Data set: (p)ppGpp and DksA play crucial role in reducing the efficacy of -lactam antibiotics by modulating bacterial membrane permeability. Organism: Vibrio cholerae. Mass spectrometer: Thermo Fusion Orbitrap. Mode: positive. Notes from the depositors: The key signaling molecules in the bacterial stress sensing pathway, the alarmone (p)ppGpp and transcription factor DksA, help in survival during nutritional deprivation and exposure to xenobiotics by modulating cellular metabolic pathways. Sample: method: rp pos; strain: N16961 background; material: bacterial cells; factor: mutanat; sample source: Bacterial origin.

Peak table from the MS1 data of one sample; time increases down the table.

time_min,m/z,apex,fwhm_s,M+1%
8.55,202.0331,1.5e4,55,-
8.55,175.9852,1.1e4,69,-
8.55,109.0761,8.5e3,213,-
8.55,75.0442,8.3e3,57,-
8.55,243.0992,6.9e3,11,-
8.55,177.0071,6.3e3,135,-
8.55,100.1122,6.2e3,71,-
8.55,283.1517,6.2e3,11,-
8.55,319.1416,5.7e3,27,-
8.55,72.0445,5.3e3,27,-
8.55,203.1795,4.8e3,11,-
8.58,301.1687,4.0e4,298,-
8.58,141.9587,3.0e4,82,-
8.58,136.9896,2.3e4,98,-
8.58,471.1263,2.0e4,7,-
8.58,205.9877,2.0e4,90,-
8.58,104.9635,1.9e4,96,-
8.58,289.2738,1.3e4,415,-
8.58,165.0910,1.2e4,30,-
8.58,251.1253,1.2e4,18,-
8.58,449.1443,1.2e4,7,-
8.58,235.0962,9.0e3,37,-
8.58,143.9591,6.5e3,62,-
8.58,130.0864,6.3e3,89,-
8.58,307.1145,6.3e3,28,-
8.58,365.1056,6.2e3,67,-
8.58,192.0084,6.2e3,80,-
8.58,178.9638,5.9e3,44,-
8.58,128.0707,5.7e3,62,-
8.61,184.0581,2.9e4,114,-
8.61,175.0754,1.1e4,11,-
8.61,281.1386,1.1e4,7,-
8.61,103.9782,1.0e4,131,-
8.61,225.1824,9.9e3,69,-
8.61,225.2213,6.2e3,78,-
8.61,158.9631,5.8e3,62,-
8.61,393.2977,4.8e3,16,-
8.64,317.1411,3.5e4,89,-
8.64,303.1204,3.0e4,12,-
8.64,144.1384,1.4e4,92,-
8.64,197.1148,1.0e4,62,-
8.64,173.9848,8.4e3,75,-
8.64,313.2141,6.2e3,18,-
8.64,237.1124,5.3e3,20,-
8.64,103.0062,5.1e3,44,-
8.67,217.1199,1.8e4,9,-
8.67,141.0909,8.7e3,9,-
8.67,213.1484,7.8e3,41,-
8.67,294.2906,6.9e3,9,-
8.70,101.0962,3.3e4,51,-
8.70,259.1027,2.6e4,7,-
8.70,145.1224,2.4e4,9,-
8.70,236.1857,2.2e4,7,-
8.70,241.0294,1.6e4,7,-
8.70,315.1340,1.1e4,16,-
8.70,711.7149,6.9e3,21,105
8.70,171.1013,6.8e3,7,-
8.70,163.9876,5.4e3,25,-
8.70,150.0156,5.1e3,16,-
8.70,144.9482,4.2e3,20,-
8.73,178.1227,3.8e4,7,-
8.73,139.0754,2.7e4,224,-
8.73,331.2092,2.2e4,9,-
8.73,309.2272,1.9e4,9,-
8.73,333.3000,1.3e4,245,-
8.73,154.9557,1.1e4,85,-
8.73,251.1643,1.0e4,37,-
8.73,375.1829,6.8e3,30,-
8.73,153.0068,4.4e3,16,-
8.73,244.8862,4.1e3,12,-
8.76,759.1835,4.2e4,14,41
8.76,266.1387,3.9e4,5,-
8.76,203.1066,2.6e4,9,-
8.76,152.9693,1.3e4,78,-
8.76,131.9614,9.4e3,83,-
8.76,109.0649,8.7e3,43,-
8.76,105.0398,7.1e3,140,-
8.76,221.1172,6.1e3,20,-
8.79,88.9911,8.9e3,138,-
8.79,123.0805,8.3e3,144,-
8.79,143.9969,6.5e3,11,-
8.79,305.1360,6.3e3,7,-
8.79,116.0166,5.9e3,21,-
8.82,107.9669,3.3e4,215,-
8.82,261.1098,3.2e4,11,-
8.82,235.1540,2.4e4,9,-
8.82,205.1202,1.6e4,9,-
8.82,923.7119,1.3e4,11,-
8.82,923.4615,1.3e4,9,63
8.82,151.0754,1.2e4,14,-
8.82,931.7188,1.1e4,9,-
8.82,209.1900,7.0e3,71,-
8.82,122.9295,6.3e3,50,-
8.82,158.0125,5.6e3,32,-
8.82,225.1851,5.4e3,12,-
8.85,288.2534,3.5e4,5,-
8.85,179.1067,3.0e4,9,-
8.85,231.0991,1.9e4,7,-
8.85,291.1203,1.6e4,11,-
8.85,113.1074,1.4e4,252,-
8.85,931.4676,1.1e4,12,-
8.85,209.1173,1.0e4,28,-
8.85,269.2109,9.1e3,20,-
8.85,311.2559,6.2e3,90,-
8.85,142.9494,6.1e3,110,-
8.85,203.1795,5.1e3,11,-
8.88,219.0992,3.1e4,7,-
8.88,236.0716,3.0e4,9,-
8.88,183.0992,2.7e4,7,-
8.88,155.1067,2.4e4,44,-
8.88,214.0897,2.2e4,7,-
8.88,197.1173,2.0e4,9,-
8.88,294.1700,1.6e4,9,-
8.88,181.1223,1.1e4,57,-
8.88,82.9450,7.0e3,48,-
8.88,277.9221,6.4e3,41,-
8.91,211.1693,3.8e4,12,-
8.91,463.2878,2.6e4,9,-
8.91,177.0887,1.5e4,7,-
8.91,441.3061,1.3e4,7,-
8.91,151.0452,9.3e3,110,-
8.91,263.1253,7.8e3,25,-
8.91,185.0806,6.6e3,37,-
8.91,134.0380,6.3e3,27,-
8.91,421.3223,5.2e3,50,-
8.94,87.0442,2.3e4,9,-
8.94,120.9807,1.0e4,9,-
8.94,207.0628,6.4e3,30,-
8.94,153.0069,4.7e3,27,-
8.97,301.1411,3.8e4,133,-
8.97,401.1596,3.6e4,7,-
8.97,214.1801,3.0e4,7,-
8.97,455.1314,2.5e4,7,-
8.97,183.1357,2.5e4,7,-
8.97,217.1199,2.2e4,11,-
8.97,185.1173,2.1e4,7,-
8.97,273.2425,1.1e4,369,-
8.97,311.1465,1.0e4,11,-
8.97,183.1016,7.7e3,23,-
8.97,239.0890,6.2e3,34,-
8.97,142.0350,5.2e3,34,-
8.99,419.1701,2.5e4,7,-
8.99,165.0909,1.1e4,11,-
8.99,277.1047,1.1e4,14,-
8.99,341.2664,8.0e3,73,-
8.99,394.3470,6.6e3,34,-
8.99,216.1288,6.2e3,51,-
8.99,100.0758,5.5e3,25,-
8.99,457.3500,5.3e3,12,-
8.99,315.1567,5.1e3,25,-
9.02,275.0890,3.6e4,7,-
9.02,157.0836,3.2e4,197,-
9.02,167.1067,3.1e4,14,-
9.02,275.1253,1.2e4,14,-
9.02,249.1479,1.0e4,16,-
9.02,186.2217,1.0e4,14,-
9.02,243.0992,9.2e3,27,-
9.02,121.0165,8.8e3,94,-
9.02,225.0886,7.4e3,14,-
9.02,81.0172,7.3e3,78,-
9.02,221.1173,6.4e3,18,-
9.05,203.1067,2.5e4,11,-
9.05,285.1912,1.4e4,270,-
9.05,307.1156,1.3e4,16,-
9.05,335.2546,1.0e4,16,-
9.05,225.1485,9.0e3,41,-
9.05,235.1303,9.0e3,34,-
9.05,241.0836,7.2e3,21,-
9.05,185.0809,6.8e3,21,-
9.05,163.0754,6.8e3,18,-
9.05,218.0280,6.6e3,25,-
9.05,172.9787,6.6e3,119,-
9.05,355.2822,5.2e3,39,-
9.08,229.1199,3.6e4,5,-
9.08,239.1255,2.8e4,9,-
9.08,240.1651,1.3e4,128,-
9.08,563.1616,1.0e4,48,-
9.08,302.1445,8.0e3,50,-
9.08,175.1329,6.7e3,332,-
9.08,72.0445,5.1e3,12,-
9.08,148.0791,4.1e3,14,-
9.11,179.1043,1.9e4,7,-
9.11,389.2510,1.4e4,7,-
9.11,163.1118,1.3e4,9,-
9.11,120.9808,1.2e4,27,-
9.11,213.1486,6.3e3,18,-
9.14,163.0390,2.6e4,9,-
9.14,80.9480,1.9e4,137,-
9.14,223.1304,1.7e4,21,-
9.14,251.1282,1.4e4,7,-
9.14,442.3010,1.0e4,75,-
9.14,257.0784,8.2e3,18,-
9.14,207.1380,7.7e3,34,-
9.14,365.1055,7.1e3,25,-
9.14,81.0530,4.5e3,14,-
9.17,115.1118,2.2e4,14,-
9.17,279.1202,2.1e4,9,-
9.17,293.1358,1.9e4,18,-
9.17,292.2847,1.8e4,326,-
9.17,94.0653,1.1e4,232,-
